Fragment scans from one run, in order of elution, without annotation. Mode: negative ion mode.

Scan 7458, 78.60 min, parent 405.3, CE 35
strong (>30%): 389.4
medium (5-30%): 311.0 343.4 361.3
weak (<5%): 329.4 360.7

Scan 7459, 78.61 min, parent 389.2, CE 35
strong (>30%): 371.3
medium (5-30%): 185.2 199.3 205.1 219.1 247.2 261.2 275.2 289.0 315.3 343.2 353.0 372.3 373.4

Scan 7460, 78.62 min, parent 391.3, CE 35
strong (>30%): 345.4
medium (5-30%): 327.4 337.4 344.8 373.3
weak (<5%): 303.5 305.5 331.3 362.8 374.3

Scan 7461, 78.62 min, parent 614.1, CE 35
strong (>30%): 371.3 468.4 513.2 551.6 569.2 585.5 596.0 596.9
medium (5-30%): 275.3 421.7 556.3 564.8 578.6 607.2

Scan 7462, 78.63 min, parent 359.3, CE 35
strong (>30%): 341.3
weak (<5%): 325.3 343.4

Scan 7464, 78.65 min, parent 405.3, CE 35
strong (>30%): 389.4
medium (5-30%): 311.1 343.3 361.3
weak (<5%): 329.4

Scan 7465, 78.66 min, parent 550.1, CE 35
strong (>30%): 219.8 454.3 514.1
medium (5-30%): 201.9 496.1 504.3 529.3 531.7 535.7 540.8
weak (<5%): 433.7 503.6 505.6 508.4

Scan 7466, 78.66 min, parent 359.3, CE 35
strong (>30%): 341.4
medium (5-30%): 340.7 343.2

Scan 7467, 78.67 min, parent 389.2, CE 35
strong (>30%): 371.3
medium (5-30%): 233.2 247.2 261.2 275.1 289.4 329.3 343.2 372.4 373.3
weak (<5%): 205.2 303.3 353.6

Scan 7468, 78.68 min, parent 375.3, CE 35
strong (>30%): 357.2
medium (5-30%): 287.2 329.1 332.4 339.3 343.2 359.2 359.8
weak (<5%): 190.9 297.4 303.5 313.4 315.1 331.2

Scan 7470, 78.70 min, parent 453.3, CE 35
strong (>30%): 407.4
medium (5-30%): 435.1

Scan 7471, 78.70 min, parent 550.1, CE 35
strong (>30%): 219.8 454.3 514.1
medium (5-30%): 452.2 462.1 512.4 532.0 532.8
weak (<5%): 201.9 250.9 399.8 503.4 505.3 540.5

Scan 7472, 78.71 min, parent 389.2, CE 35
strong (>30%): 371.3
medium (5-30%): 247.1 261.4 275.2 289.3 303.2 315.4 325.2 343.1 353.4 372.4 373.4
weak (<5%): 233.2

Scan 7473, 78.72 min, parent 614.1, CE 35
strong (>30%): 568.2 578.1 596.4
medium (5-30%): 221.1 265.4 371.4 516.5 528.8 534.9 541.0 550.2 554.2 570.8 595.5

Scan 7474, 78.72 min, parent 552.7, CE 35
strong (>30%): 222.0 455.3 456.3 516.4
medium (5-30%): 203.9 220.0 454.3 457.4 507.6 509.5 514.4 534.5 535.4 553.0

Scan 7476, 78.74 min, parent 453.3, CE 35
strong (>30%): 407.4
medium (5-30%): 435.1

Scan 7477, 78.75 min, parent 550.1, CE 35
strong (>30%): 219.9 454.3
medium (5-30%): 201.9 363.8 442.0 514.3 531.5 532.4
weak (<5%): 395.4 407.1 476.9

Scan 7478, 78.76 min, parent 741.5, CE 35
strong (>30%): 505.4
medium (5-30%): 277.3 483.4 695.0 718.4 723.0 724.5
weak (<5%): 411.6 413.1 676.2

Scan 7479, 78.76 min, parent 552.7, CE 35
strong (>30%): 221.8 456.3 506.2 516.3
medium (5-30%): 201.9 203.8 253.0 457.3 484.2 507.2 508.4 515.3 534.2 535.3

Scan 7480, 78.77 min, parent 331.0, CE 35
strong (>30%): 313.2
medium (5-30%): 285.1
weak (<5%): 314.1

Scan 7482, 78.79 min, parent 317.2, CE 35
strong (>30%): 299.3

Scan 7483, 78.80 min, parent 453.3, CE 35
strong (>30%): 407.4
weak (<5%): 435.0

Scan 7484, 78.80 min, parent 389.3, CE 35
strong (>30%): 371.3
medium (5-30%): 233.2 247.2 275.2 289.2 303.4 329.3 343.1 353.4 372.5 373.3
weak (<5%): 261.4 325.1

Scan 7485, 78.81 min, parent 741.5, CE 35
strong (>30%): 505.4
medium (5-30%): 483.4 492.1
weak (<5%): 255.4 280.2 413.4 463.2 683.2 724.2

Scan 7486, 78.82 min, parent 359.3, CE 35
strong (>30%): 341.4
medium (5-30%): 343.0

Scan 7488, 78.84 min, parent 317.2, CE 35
strong (>30%): 299.3
weak (<5%): 301.3

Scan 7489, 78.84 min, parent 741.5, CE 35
strong (>30%): 505.3
medium (5-30%): 277.4 722.9
weak (<5%): 255.3 387.5 483.3 705.1

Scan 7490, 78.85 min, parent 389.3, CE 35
strong (>30%): 371.3
medium (5-30%): 219.3 233.2 247.0 275.3 289.3 303.4 329.3 343.0 372.4 373.3
weak (<5%): 261.2 325.1 345.7

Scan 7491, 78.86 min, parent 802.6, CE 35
strong (>30%): 742.6 756.5 783.8
medium (5-30%): 371.1 388.4 456.2 457.3 472.3 488.6 705.6 761.5 763.0 780.5 785.5

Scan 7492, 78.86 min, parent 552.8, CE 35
strong (>30%): 204.0 221.9 456.3
medium (5-30%): 219.8 223.1 454.3 455.1 457.2 506.3 514.5 516.2 517.1 537.2 552.9

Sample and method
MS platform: LTQ-FT (Thermo Fisher Scientific)
Sample: a blank or control run
Data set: LC-MS analysis of parsley
